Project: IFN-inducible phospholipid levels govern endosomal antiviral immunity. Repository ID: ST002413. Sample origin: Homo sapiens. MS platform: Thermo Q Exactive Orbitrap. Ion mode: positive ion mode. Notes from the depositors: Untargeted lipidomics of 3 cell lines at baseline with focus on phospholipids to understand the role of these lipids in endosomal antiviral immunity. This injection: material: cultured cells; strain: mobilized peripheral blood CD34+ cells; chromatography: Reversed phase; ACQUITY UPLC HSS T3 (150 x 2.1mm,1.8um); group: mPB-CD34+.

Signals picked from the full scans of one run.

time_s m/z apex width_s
63 959.014 5.0e5 4
63 687.000 5.0e5 3
63 638.471 4.7e5 5
63 974.011 4.6e5 4
63 727.962 3.9e5 3
63 794.966 3.5e5 3
63 809.962 3.2e5 3
63 404.973 3.1e5 8
63 769.504 3.0e5 3
63 956.970 2.6e5 3
63 1082.021 2.2e5 3
64 186.995 8.2e7 8
64 284.972 2.5e7 7
64 448.978 1.6e7 7
64 366.975 9.7e6 6
64 202.969 6.1e6 8
64 678.930 2.3e6 7
64 464.952 1.8e6 5
64 760.935 1.6e6 7
64 516.966 1.5e6 6
64 546.955 1.5e6 5
64 300.946 1.4e6 6
64 434.962 1.2e6 6
64 598.968 1.1e6 6
64 680.971 1.0e6 6
64 419.992 9.3e5 8
64 628.957 8.5e5 5
64 762.973 7.7e5 6
64 382.949 7.1e5 6
64 228.022 6.9e5 6
64 269.017 6.6e5 8
64 473.964 6.3e5 6
64 645.956 6.2e5 5
64 844.977 6.1e5 5
64 556.469 5.9e5 5
64 548.957 5.8e5 6
64 136.940 5.6e5 5
64 563.954 5.4e5 6
64 678.975 5.4e5 5
64 486.976 5.0e5 6
